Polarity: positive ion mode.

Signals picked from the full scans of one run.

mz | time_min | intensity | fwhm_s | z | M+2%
310.311 | 16.36 | 1.9e1 | 8 | - | -
660.631 | 16.36 | 1.5e1 | 3 | - | -
688.670 | 16.36 | 1.4e1 | 6 | - | -
928.238 | 16.36 | 9.1e0 | 7 | - | -
284.918 | 16.37 | 2.0e1 | 5 | - | -
520.500 | 16.37 | 1.4e1 | 7 | - | -
284.300 | 16.37 | 9.1e0 | 4 | - | -
670.619 | 16.37 | 9.1e0 | 7 | - | -
273.167 | 16.38 | 3.2e1 | 5 | - | -
590.568 | 16.38 | 2.8e1 | 4 | - | -
524.517 | 16.38 | 2.3e1 | 9 | - | -
676.687 | 16.38 | 1.3e1 | 4 | - | -
223.995 | 16.39 | 3.0e1 | 3 | - | -
124.088 | 16.39 | 1.3e1 | 4 | - | -
508.486 | 16.40 | 2.2e1 | 5 | - | -
391.278 | 16.40 | 1.6e1 | 4 | - | -
300.896 | 16.40 | 1.1e1 | 4 | - | -
338.347 | 16.40 | 5.2e1 | 13 | - | -
564.558 | 16.40 | 2.8e1 | 4 | - | -
721.393 | 16.40 | 2.5e1 | 3 | - | -
636.639 | 16.40 | 2.1e1 | 5 | - | -
355.076 | 16.40 | 1.8e1 | 3 | - | -
355.280 | 16.40 | 1.6e1 | 6 | - | -
672.645 | 16.40 | 1.1e1 | 5 | - | -
105.962 | 16.40 | 1.1e1 | 4 | - | -
140.997 | 16.41 | 4.4e1 | 16 | - | -
580.588 | 16.41 | 3.2e1 | 8 | - | -
453.791 | 16.41 | 3.2e1 | 10 | - | -
494.819 | 16.41 | 3.0e1 | 9 | - | -
562.529 | 16.41 | 2.4e1 | 6 | - | -
145.961 | 16.41 | 2.3e1 | 5 | - | -
113.019 | 16.41 | 1.9e1 | 4 | - | -
149.935 | 16.41 | 1.2e1 | 6 | - | -
103.958 | 16.42 | 3.8e1 | 22 | - | -
413.280 | 16.42 | 1.6e1 | 3 | - | -
149.024 | 16.42 | 1.4e1 | 5 | - | -
657.210 | 16.42 | 1.4e1 | 3 | - | -
593.160 | 16.43 | 3.8e1 | 8 | - | -
594.606 | 16.43 | 2.8e1 | 4 | - | -
590.560 | 16.43 | 2.5e1 | 4 | - | -
629.199 | 16.43 | 2.1e1 | 8 | - | -
562.543 | 16.43 | 1.9e1 | 4 | - | -
186.983 | 16.44 | 3.1e1 | 4 | - | -
619.164 | 16.44 | 1.1e1 | 5 | - | -
628.215 | 16.45 | 4.8e1 | 5 | - | -
566.565 | 16.45 | 3.2e1 | 13 | 1 | -
223.993 | 16.45 | 2.7e1 | 5 | - | -
604.581 | 16.45 | 2.7e1 | 9 | - | -
630.600 | 16.45 | 1.9e1 | 3 | - | -
578.560 | 16.46 | 2.8e1 | 7 | - | -
594.596 | 16.46 | 2.6e1 | 10 | - | -
217.106 | 16.46 | 1.9e1 | 4 | - | -
536.527 | 16.46 | 1.7e1 | 8 | - | -
624.661 | 16.46 | 1.6e1 | 4 | - | -
113.015 | 16.46 | 1.6e1 | 6 | - | -
581.591 | 16.46 | 1.4e1 | 5 | - | -
483.466 | 16.46 | 6.7e0 | 6 | - | -
470.474 | 16.46 | 6.7e0 | 3 | - | -
338.341 | 16.46 | 4.1e1 | 3 | - | -
618.602 | 16.46 | 2.9e1 | 5 | - | -
576.545 | 16.46 | 2.2e1 | 3 | - | -
609.617 | 16.46 | 1.5e1 | 4 | - | -
157.083 | 16.46 | 1.2e1 | 7 | - | -
101.012 | 16.46 | 1.0e1 | 4 | - | -
749.543 | 16.47 | 1.8e1 | 3 | - | -
540.556 | 16.47 | 1.6e1 | 5 | - | -
518.491 | 16.47 | 1.3e1 | 3 | - | -
136.028 | 16.47 | 1.1e1 | 3 | - | -
663.222 | 16.47 | 1.0e1 | 5 | - | -
582.605 | 16.48 | 2.4e1 | 12 | - | -
619.439 | 16.48 | 1.3e1 | 4 | - | -
525.535 | 16.48 | 1.2e1 | 8 | - | -
142.960 | 16.48 | 7.1e0 | 5 | - | -
105.955 | 16.49 | 1.6e1 | 7 | - | -
496.492 | 16.49 | 1.3e1 | 4 | - | -
101.510 | 16.49 | 8.1e0 | 4 | - | -
590.570 | 16.50 | 2.7e1 | 6 | - | -
705.515 | 16.50 | 1.8e1 | 4 | - | -
391.306 | 16.50 | 1.1e1 | 5 | - | -
607.617 | 16.51 | 2.1e1 | 5 | - | -
611.600 | 16.51 | 1.3e1 | 5 | - | -
635.648 | 16.51 | 1.0e1 | 5 | - | -
591.584 | 16.51 | 8.1e0 | 5 | - | -
286.913 | 16.51 | 8.1e0 | 4 | - | -
215.132 | 16.52 | 1.6e1 | 5 | - | -
553.557 | 16.52 | 1.4e1 | 10 | - | -
532.487 | 16.52 | 1.3e1 | 5 | - | -
112.087 | 16.52 | 9.6e0 | 5 | - | -
512.517 | 16.53 | 1.4e1 | 5 | - | -
676.684 | 16.53 | 1.2e1 | 5 | - | -
647.629 | 16.53 | 1.1e1 | 5 | - | -
100.011 | 16.53 | 9.1e0 | 7 | - | -
112.114 | 16.53 | 8.5e0 | 7 | - | -
136.025 | 16.54 | 1.0e1 | 4 | - | -
217.111 | 16.55 | 2.8e1 | 4 | - | -
570.506 | 16.55 | 1.6e1 | 5 | - | -
149.031 | 16.55 | 1.0e1 | 7 | - | -
443.342 | 16.56 | 1.6e1 | 8 | - | -
630.619 | 16.56 | 1.5e1 | 4 | - | -
241.881 | 16.56 | 1.5e1 | 6 | - | -
619.612 | 16.56 | 1.3e1 | 5 | - | -
527.532 | 16.56 | 1.2e1 | 4 | - | -
537.539 | 16.56 | 8.7e0 | 6 | - | -
537.515 | 16.57 | 1.3e1 | 7 | - | -
146.985 | 16.57 | 4.7e1 | 15 | - | -
615.155 | 16.57 | 2.6e1 | 3 | - | -
510.498 | 16.57 | 1.6e1 | 6 | - | -
670.692 | 16.58 | 7.0e0 | 4 | - | -
102.130 | 16.59 | 3.7e1 | 12 | - | -
406.347 | 16.59 | 1.7e1 | 6 | - | -
110.018 | 16.60 | 1.9e1 | 9 | - | -
494.813 | 16.60 | 1.8e1 | 3 | - | -
609.620 | 16.60 | 1.4e1 | 6 | - | -
569.598 | 16.60 | 1.0e1 | 5 | - | -
385.304 | 16.60 | 6.1e0 | 5 | - | -
243.888 | 16.61 | 1.8e1 | 6 | - | -
536.523 | 16.61 | 1.7e1 | 6 | - | -
399.306 | 16.61 | 1.3e1 | 3 | - | -
105.961 | 16.61 | 1.1e1 | 4 | - | -
113.965 | 16.61 | 1.1e1 | 5 | - | -
354.285 | 16.61 | 6.1e0 | 7 | - | -
139.991 | 16.62 | 3.1e1 | 9 | - | -
534.509 | 16.62 | 1.4e1 | 3 | - | -
129.989 | 16.62 | 1.1e1 | 8 | - | -
495.467 | 16.62 | 8.1e0 | 3 | - | -
663.453 | 16.62 | 6.1e0 | 3 | - | -
182.193 | 16.62 | 2.8e1 | 6 | - | -
596.608 | 16.62 | 2.0e1 | 6 | - | -
105.957 | 16.63 | 1.6e1 | 12 | - | -
602.592 | 16.63 | 1.2e1 | 4 | - | -
512.525 | 16.63 | 1.0e1 | 5 | - | -
441.327 | 16.63 | 8.1e0 | 6 | - | -
590.580 | 16.64 | 2.0e1 | 4 | - | -
604.577 | 16.64 | 1.9e1 | 6 | - | -
622.657 | 16.64 | 1.6e1 | 3 | - | -
339.352 | 16.64 | 1.5e1 | 3 | - | -
565.556 | 16.64 | 1.2e1 | 4 | - | -
617.610 | 16.64 | 8.1e0 | 4 | - | -
101.007 | 16.64 | 6.0e0 | 4 | - | -
143.966 | 16.65 | 2.3e1 | 4 | - | -
491.210 | 16.65 | 2.3e1 | 4 | - | -
186.985 | 16.65 | 1.9e1 | 6 | - | -
359.242 | 16.65 | 1.8e1 | 3 | - | -
223.988 | 16.65 | 1.2e1 | 4 | - | -
167.040 | 16.66 | 4.7e1 | 3 | - | -
261.149 | 16.66 | 2.7e1 | 4 | - | -
436.352 | 16.66 | 2.1e1 | 4 | - | -
593.605 | 16.66 | 1.7e1 | 5 | - | -
635.646 | 16.66 | 1.0e1 | 3 | - | -
171.154 | 16.66 | 8.0e0 | 6 | - | -
506.482 | 16.67 | 8.1e0 | 4 | - | -
453.795 | 16.68 | 1.7e1 | 9 | - | -
100.511 | 16.68 | 1.5e1 | 9 | - | -
273.173 | 16.68 | 3.4e1 | 15 | - | -
102.132 | 16.68 | 3.1e1 | 8 | - | -
628.571 | 16.68 | 1.2e1 | 6 | - | -
538.529 | 16.69 | 2.1e1 | 5 | - | -
217.106 | 16.69 | 1.7e1 | 7 | - | -
622.624 | 16.69 | 1.5e1 | 6 | - | -
141.965 | 16.70 | 4.5e1 | 3 | - | -
564.550 | 16.70 | 2.5e1 | 4 | - | -
661.665 | 16.70 | 8.1e0 | 5 | - | -
226.951 | 16.70 | 6.1e0 | 3 | - | -
694.703 | 16.70 | 5.1e0 | 3 | - | -
182.190 | 16.71 | 2.8e1 | 4 | - | -
664.677 | 16.71 | 1.3e1 | 3 | - | -
136.027 | 16.71 | 9.1e0 | 8 | - | -
112.518 | 16.71 | 6.1e0 | 5 | - | -
456.455 | 16.71 | 5.1e0 | 4 | - | -
594.607 | 16.72 | 3.3e1 | 6 | - | -
102.091 | 16.72 | 1.4e1 | 5 | - | -
415.266 | 16.72 | 1.3e1 | 4 | - | -
103.957 | 16.73 | 2.6e1 | 10 | - | -
265.965 | 16.73 | 1.0e1 | 5 | - | -
102.070 | 16.73 | 8.1e0 | 6 | - | -
478.452 | 16.73 | 6.1e0 | 4 | - | -
524.529 | 16.73 | 1.8e1 | 3 | - | -
170.104 | 16.73 | 1.1e1 | 4 | - | -
520.492 | 16.73 | 1.0e1 | 3 | - | -
582.598 | 16.74 | 2.2e1 | 12 | - | -
804.531 | 16.74 | 1.6e1 | 3 | - | -
608.623 | 16.75 | 1.8e1 | 3 | - | -
561.528 | 16.75 | 1.0e1 | 6 | - | -
140.999 | 16.76 | 1.6e1 | 5 | - | -
554.574 | 16.77 | 2.0e1 | 3 | - | -
616.593 | 16.77 | 1.7e1 | 5 | - | -
577.574 | 16.77 | 1.0e1 | 4 | - | -
359.245 | 16.77 | 9.1e0 | 5 | - | -
620.634 | 16.78 | 2.0e1 | 6 | - | -
607.593 | 16.78 | 1.5e1 | 5 | - | -
229.149 | 16.78 | 1.5e1 | 3 | - | -
580.582 | 16.79 | 2.6e1 | 12 | - | -
618.599 | 16.79 | 2.3e1 | 4 | - | -
522.510 | 16.79 | 1.6e1 | 5 | - | -
427.282 | 16.79 | 9.1e0 | 5 | - | -
113.018 | 16.79 | 5.9e0 | 2 | - | -
406.329 | 16.80 | 2.7e1 | 4 | - | -
540.545 | 16.80 | 2.0e1 | 12 | - | -
602.563 | 16.80 | 1.6e1 | 6 | - | -
102.129 | 16.81 | 3.8e1 | 8 | - | -
443.334 | 16.82 | 2.4e1 | 8 | - | -
552.561 | 16.82 | 2.3e1 | 6 | - | -
562.530 | 16.82 | 2.0e1 | 7 | - | -
574.529 | 16.82 | 1.2e1 | 9 | - | -
619.596 | 16.82 | 1.0e1 | 8 | - | -
565.535 | 16.82 | 1.0e1 | 4 | - | -
620.615 | 16.83 | 2.7e1 | 6 | - | -
536.528 | 16.83 | 1.8e1 | 4 | - | -
638.672 | 16.83 | 1.5e1 | 8 | - | -
586.531 | 16.83 | 1.3e1 | 8 | - | -
279.167 | 16.83 | 1.2e1 | 6 | - | -
100.508 | 16.83 | 7.1e0 | 8 | - | -
182.191 | 16.84 | 3.0e1 | 12 | - | -
632.616 | 16.84 | 2.1e1 | 9 | - | -
588.557 | 16.84 | 1.4e1 | 8 | - | -
146.984 | 16.84 | 3.7e1 | 10 | - | -
112.090 | 16.84 | 1.2e1 | 5 | - | -
103.960 | 16.85 | 2.5e1 | 3 | - | -
618.605 | 16.86 | 2.4e1 | 6 | - | -
359.239 | 16.86 | 1.1e1 | 3 | - | -
608.625 | 16.87 | 2.8e1 | 5 | - | -
592.580 | 16.87 | 2.7e1 | 4 | - | -
217.110 | 16.87 | 2.1e1 | 7 | - | -
526.535 | 16.87 | 1.4e1 | 4 | - | -
569.579 | 16.87 | 8.1e0 | 3 | - | -
646.637 | 16.88 | 1.8e1 | 7 | - | -
548.528 | 16.88 | 1.7e1 | 4 | - | -
399.319 | 16.88 | 1.7e1 | 4 | - | -
170.097 | 16.88 | 1.5e1 | 6 | - | -
619.452 | 16.88 | 1.5e1 | 4 | - | -
567.572 | 16.89 | 1.8e1 | 5 | - | -
129.990 | 16.89 | 1.5e1 | 5 | - | -
607.611 | 16.89 | 1.3e1 | 6 | - | -
259.150 | 16.89 | 1.0e1 | 7 | - | -
688.644 | 16.89 | 8.1e0 | 3 | - | -
391.292 | 16.90 | 3.6e1 | 3 | - | -
111.019 | 16.90 | 3.3e1 | 6 | - | -
610.204 | 16.90 | 1.9e1 | 5 | - | -
487.368 | 16.90 | 1.7e1 | 6 | - | -
496.493 | 16.90 | 1.3e1 | 4 | - | -
630.598 | 16.90 | 1.2e1 | 8 | - | -
531.396 | 16.90 | 1.2e1 | 4 | - | -
360.243 | 16.90 | 7.8e0 | 5 | - | -
704.712 | 16.90 | 7.1e0 | 4 | - | -
273.171 | 16.91 | 2.9e1 | 5 | - | -
112.021 | 16.91 | 1.8e1 | 4 | - | -
522.498 | 16.91 | 1.8e1 | 5 | - | -
498.492 | 16.91 | 9.1e0 | 4 | - | -
157.084 | 16.91 | 7.1e0 | 5 | - | -
578.563 | 16.92 | 2.2e1 | 6 | - | -
590.571 | 16.93 | 2.5e1 | 4 | - | -
564.557 | 16.93 | 2.3e1 | 8 | - | -
184.995 | 16.93 | 1.8e1 | 4 | - | -
524.529 | 16.93 | 1.7e1 | 4 | - | -
605.608 | 16.93 | 1.2e1 | 3 | - | -
658.636 | 16.93 | 1.1e1 | 3 | - | -
173.083 | 16.93 | 7.1e0 | 3 | - | -
331.218 | 16.94 | 1.3e1 | 5 | - | -
143.970 | 16.94 | 1.0e1 | 4 | - | -
595.614 | 16.94 | 1.0e1 | 5 | - | -
110.021 | 16.94 | 8.2e0 | 6 | - | -
554.580 | 16.95 | 1.4e1 | 7 | - | -
136.022 | 16.95 | 1.2e1 | 6 | - | -
619.434 | 16.95 | 1.1e1 | 4 | - | -
614.504 | 16.95 | 9.9e0 | 4 | - | -
149.023 | 16.96 | 1.2e1 | 4 | - | -
609.617 | 16.96 | 9.1e0 | 3 | - | -
340.781 | 16.97 | 3.0e1 | 3 | - | -
679.692 | 16.97 | 2.9e1 | 5 | - | -
268.269 | 16.98 | 3.1e1 | 7 | - | -
431.328 | 16.98 | 2.6e1 | 5 | - | -
191.147 | 16.98 | 2.1e1 | 5 | - | -
282.284 | 16.99 | 3.8e1 | 5 | - | -
336.333 | 16.99 | 3.1e1 | 4 | - | -
296.299 | 16.99 | 1.4e1 | 4 | - | -
872.801 | 16.99 | 1.2e1 | 4 | - | -
650.670 | 17.00 | 3.7e1 | 4 | - | -
384.358 | 17.00 | 3.3e1 | 4 | - | -
175.149 | 17.00 | 3.3e1 | 6 | - | -
212.202 | 17.00 | 3.3e1 | 4 | - | -
240.234 | 17.00 | 3.2e1 | 4 | - | -
211.176 | 17.01 | 4.4e1 | 5 | - | -
248.165 | 17.01 | 2.2e1 | 6 | - | -
143.964 | 17.01 | 7.1e0 | 6 | - | -
340.538 | 17.01 | 3.5e1 | 5 | - | -
424.332 | 17.01 | 1.2e1 | 5 | - | -
660.631 | 17.02 | 1.5e1 | 4 | - | -
149.029 | 17.02 | 1.4e1 | 7 | - | -
141.965 | 17.04 | 3.0e1 | 6 | - | -
592.593 | 17.05 | 3.4e1 | 10 | 1 | -
566.566 | 17.06 | 2.5e1 | 6 | - | -
562.536 | 17.07 | 2.8e1 | 7 | - | -
646.634 | 17.07 | 2.6e1 | 9 | - | -
578.578 | 17.07 | 2.6e1 | 4 | - | -
564.546 | 17.07 | 2.6e1 | 6 | - | -
630.608 | 17.07 | 2.2e1 | 6 | - | -
674.661 | 17.07 | 1.5e1 | 4 | - | -
105.959 | 17.07 | 1.4e1 | 10 | - | -
124.089 | 17.07 | 1.0e1 | 3 | - | -
527.555 | 17.07 | 5.1e0 | 3 | - | -
217.111 | 17.08 | 2.9e1 | 5 | - | -
568.581 | 17.08 | 2.7e1 | 3 | - | -
487.368 | 17.08 | 2.2e1 | 3 | - | -
704.727 | 17.08 | 1.1e1 | 4 | - | -
136.022 | 17.08 | 1.0e1 | 3 | - | -
304.981 | 17.08 | 9.1e0 | 5 | - | -
552.544 | 17.09 | 2.6e1 | 5 | - | -
595.599 | 17.09 | 2.0e1 | 6 | - | -
215.124 | 17.09 | 1.8e1 | 5 | - | -
494.469 | 17.09 | 9.1e0 | 6 | - | -
540.551 | 17.10 | 2.3e1 | 4 | - | -
570.609 | 17.10 | 8.7e0 | 5 | - | -
611.637 | 17.11 | 1.5e1 | 7 | - | -
594.611 | 17.12 | 3.6e1 | 5 | - | -
622.625 | 17.12 | 3.0e1 | 3 | - | -
564.554 | 17.12 | 3.0e1 | 5 | - | -
419.319 | 17.12 | 2.3e1 | 4 | - | -
111.021 | 17.12 | 1.9e1 | 4 | - | -
105.958 | 17.12 | 1.5e1 | 5 | - | -
597.622 | 17.12 | 1.4e1 | 5 | - | -
112.018 | 17.12 | 1.2e1 | 7 | - | -
516.458 | 17.12 | 1.0e1 | 4 | - | -
714.707 | 17.12 | 9.2e0 | 4 | - | -
663.468 | 17.12 | 4.9e1 | 3 | - | -
273.169 | 17.12 | 4.2e1 | 10 | - | -
634.630 | 17.12 | 2.8e1 | 12 | - | -
215.132 | 17.12 | 2.2e1 | 10 | - | -
765.541 | 17.12 | 2.2e1 | 6 | - | -
355.297 | 17.12 | 1.5e1 | 6 | - | -
549.517 | 17.12 | 1.3e1 | 6 | - | -
141.961 | 17.13 | 2.7e1 | 11 | - | -
751.525 | 17.13 | 2.5e1 | 4 | - | -
662.656 | 17.13 | 1.8e1 | 4 | - | -
588.563 | 17.13 | 1.8e1 | 2 | - | -
571.477 | 17.13 | 1.1e1 | 6 | - | -
555.576 | 17.13 | 1.0e1 | 3 | - | -
136.019 | 17.13 | 8.1e0 | 6 | - | -
611.199 | 17.13 | 5.7e0 | 6 | - | -
1005.243 | 17.13 | 5.1e0 | 3 | - | -
158.969 | 17.14 | 2.4e1 | 4 | - | -
568.594 | 17.14 | 2.2e1 | 6 | - | -
689.146 | 17.14 | 2.1e1 | 3 | - | -
498.497 | 17.14 | 1.1e1 | 3 | - | -
549.531 | 17.14 | 1.1e1 | 5 | - | -
620.630 | 17.15 | 2.6e1 | 6 | - | -
595.614 | 17.15 | 1.8e1 | 6 | - | -
139.993 | 17.15 | 8.1e0 | 5 | - | -
129.992 | 17.16 | 2.0e1 | 10 | - | -
393.291 | 17.16 | 1.6e1 | 4 | - | -
618.601 | 17.17 | 3.3e1 | 20 | - | -
576.560 | 17.17 | 2.5e1 | 5 | - | -
652.678 | 17.17 | 1.5e1 | 3 | - | -
527.554 | 17.17 | 9.1e0 | 5 | - | -
124.082 | 17.17 | 7.1e0 | 6 | - | -
524.522 | 17.17 | 3.1e1 | 12 | - | -
712.232 | 17.17 | 2.6e1 | 6 | - | -
111.022 | 17.17 | 2.1e1 | 4 | - | -
664.664 | 17.17 | 2.0e1 | 4 | - | -
644.606 | 17.17 | 1.7e1 | 5 | - | -
149.935 | 17.17 | 1.4e1 | 10 | - | -
304.971 | 17.17 | 1.1e1 | 6 | - | -
441.305 | 17.18 | 3.4e1 | 11 | - | -
606.599 | 17.18 | 2.8e1 | 5 | - | -
713.241 | 17.18 | 2.2e1 | 7 | 1 | -
560.524 | 17.18 | 1.8e1 | 9 | - | -
707.495 | 17.18 | 1.3e1 | 4 | - | -
478.431 | 17.18 | 9.1e0 | 6 | - | -
617.595 | 17.18 | 9.1e0 | 5 | - | -
265.969 | 17.19 | 3.0e1 | 5 | - | -
522.505 | 17.19 | 2.3e1 | 12 | - | -
609.623 | 17.19 | 2.0e1 | 4 | - | -
421.338 | 17.19 | 1.8e1 | 6 | - | -
572.506 | 17.19 | 1.0e1 | 3 | - | -
640.590 | 17.19 | 1.0e1 | 5 | - | -
701.229 | 17.20 | 4.5e1 | 7 | - | -
632.611 | 17.20 | 3.5e1 | 6 | - | -
552.549 | 17.20 | 3.0e1 | 19 | - | -
569.584 | 17.20 | 1.4e1 | 5 | - | -
686.661 | 17.20 | 1.0e1 | 7 | - | -
661.649 | 17.20 | 8.1e0 | 5 | - | -
566.564 | 17.21 | 2.7e1 | 4 | - | -
635.638 | 17.21 | 2.0e1 | 7 | - | -
1003.245 | 17.22 | 1.8e1 | 5 | - | -
663.673 | 17.22 | 8.0e0 | 4 | - | -
481.459 | 17.22 | 7.6e0 | 5 | - | -
487.368 | 17.23 | 2.9e1 | 8 | - | -
622.623 | 17.23 | 2.8e1 | 3 | - | -
562.542 | 17.23 | 2.7e1 | 4 | - | -
672.647 | 17.23 | 1.4e1 | 5 | - | -
600.542 | 17.23 | 1.3e1 | 6 | - | -
705.715 | 17.23 | 6.8e0 | 5 | - | -
443.336 | 17.23 | 4.0e1 | 11 | - | -
170.100 | 17.23 | 1.5e1 | 11 | - | -
570.458 | 17.23 | 1.4e1 | 4 | - | -
704.705 | 17.23 | 9.1e0 | 4 | - | -
606.610 | 17.24 | 4.2e1 | 9 | - | -
580.578 | 17.24 | 3.5e1 | 5 | - | -
660.658 | 17.24 | 1.7e1 | 4 | - | -
226.956 | 17.25 | 3.1e1 | 15 | - | -
607.597 | 17.25 | 1.9e1 | 4 | - | -
